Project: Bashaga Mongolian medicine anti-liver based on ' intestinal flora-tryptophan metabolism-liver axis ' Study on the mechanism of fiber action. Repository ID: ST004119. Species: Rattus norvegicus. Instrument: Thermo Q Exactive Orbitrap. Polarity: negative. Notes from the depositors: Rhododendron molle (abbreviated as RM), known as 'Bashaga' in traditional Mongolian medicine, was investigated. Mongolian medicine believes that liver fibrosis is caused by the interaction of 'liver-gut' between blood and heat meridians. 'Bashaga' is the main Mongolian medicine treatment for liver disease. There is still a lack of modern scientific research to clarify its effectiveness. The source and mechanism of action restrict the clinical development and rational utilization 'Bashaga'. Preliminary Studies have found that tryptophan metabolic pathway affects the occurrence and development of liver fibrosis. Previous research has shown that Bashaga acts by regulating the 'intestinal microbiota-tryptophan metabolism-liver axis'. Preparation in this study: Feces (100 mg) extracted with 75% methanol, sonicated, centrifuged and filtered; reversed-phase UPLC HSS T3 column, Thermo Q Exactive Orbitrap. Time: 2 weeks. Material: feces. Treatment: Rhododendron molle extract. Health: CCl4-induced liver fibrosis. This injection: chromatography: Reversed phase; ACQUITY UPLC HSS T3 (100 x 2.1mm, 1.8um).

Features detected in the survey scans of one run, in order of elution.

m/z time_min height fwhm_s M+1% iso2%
278.853 2.13 6.6e4 32 - -
336.859 2.13 4.7e4 43 - -
184.914 2.13 3.2e4 39 - -
365.884 2.13 3.2e4 17 - -
153.022 2.13 2.9e4 19 - -
333.781 2.13 2.4e4 26 - -
122.893 2.17 4.3e5 58 - -
157.862 2.17 1.5e5 37 - -
124.890 2.17 1.5e5 56 - -
163.928 2.17 1.3e5 67 - -
163.846 2.17 1.0e5 32 - -
203.855 2.17 9.9e4 32 - -
159.859 2.17 9.0e4 32 - -
177.844 2.17 7.9e4 35 - -
205.852 2.17 7.4e4 30 - -
286.897 2.17 5.7e4 28 - -
220.834 2.17 4.8e4 50 - -
197.906 2.17 4.3e4 37 - -
316.778 2.17 3.8e4 22 - -
295.736 2.17 3.2e4 24 - -
230.875 2.17 3.2e4 26 - -
204.902 2.17 3.1e4 37 - -
241.793 2.17 3.0e4 30 - -
229.915 2.17 2.9e4 41 - -
228.821 2.17 2.7e4 22 - -
229.874 2.17 2.5e4 41 - -
285.964 2.17 2.4e4 11 - -
210.088 2.21 1.3e5 13 - -
195.967 2.21 8.3e4 54 - -
180.830 2.21 8.3e4 43 - -
241.911 2.21 5.5e4 32 - -
163.913 2.21 4.9e4 63 - -
288.953 2.21 3.8e4 15 - -
308.874 2.21 3.8e4 35 - -
206.824 2.21 3.8e4 50 - -
198.885 2.21 3.1e4 41 - -
295.843 2.21 2.8e4 22 - -
268.812 2.21 2.5e4 28 - -
267.910 2.21 2.5e4 28 - -
176.836 2.24 2.6e5 43 - -
202.941 2.24 6.4e4 43 - -
258.902 2.24 5.8e4 28 - -
152.894 2.24 5.6e4 13 - -
278.841 2.24 4.8e4 32 - -
231.023 2.24 4.7e4 17 - -
280.868 2.24 4.0e4 41 - -
244.963 2.24 4.0e4 15 - -
223.962 2.24 3.2e4 17 - -
307.958 2.24 3.1e4 15 - -
324.949 2.24 3.0e4 13 - -
247.899 2.24 2.7e4 32 - -
245.971 2.28 2.6e5 15 - -
178.833 2.28 2.5e5 43 - -
179.935 2.28 1.0e5 65 - -
270.911 2.28 9.7e4 15 - -
272.908 2.28 8.6e4 13 - -
116.034 2.28 7.8e4 15 - -
276.004 2.28 7.7e4 15 - -
290.968 2.28 6.6e4 17 - -
246.864 2.28 5.3e4 50 - -
362.875 2.28 5.2e4 110 35 -
337.877 2.28 5.2e4 48 - -
148.918 2.28 5.1e4 67 - -
297.930 2.28 4.4e4 17 - -
292.994 2.28 4.1e4 15 - -
235.941 2.28 4.1e4 15 - -
280.940 2.28 3.8e4 30 - -
262.961 2.28 3.7e4 13 - -
259.999 2.28 3.6e4 13 - -
201.980 2.28 3.5e4 13 - -
228.967 2.28 3.2e4 24 - -
172.940 2.28 3.0e4 22 - -
316.893 2.28 2.7e4 13 - -
217.082 2.28 2.7e4 17 - -
215.880 2.28 2.6e4 39 - -
214.033 2.28 2.5e4 15 - -
264.961 2.28 2.5e4 11 - -
222.874 2.31 4.0e5 41 - -
251.846 2.31 3.6e5 32 - -
224.871 2.31 3.5e5 39 10 49
103.919 2.31 2.1e5 75 - -
216.853 2.31 2.1e5 56 - -
208.936 2.31 1.7e5 41 - -
240.902 2.31 1.4e5 54 - -
234.855 2.31 1.4e5 30 - -
215.868 2.31 1.3e5 35 - -
179.841 2.31 7.9e4 32 - -
242.887 2.31 7.4e4 32 - -
187.850 2.31 6.4e4 48 - -
182.919 2.31 6.2e4 58 - -
322.114 2.31 4.7e4 26 - -
144.942 2.31 4.5e4 50 - -
208.028 2.31 4.4e4 30 - -
189.850 2.31 4.3e4 50 - -
247.853 2.31 4.2e4 32 - -
171.865 2.31 4.1e4 30 - -
153.899 2.31 4.0e4 52 - -
278.992 2.31 3.7e4 13 - -
257.856 2.31 3.7e4 58 - -
206.103 2.31 3.5e4 28 - -
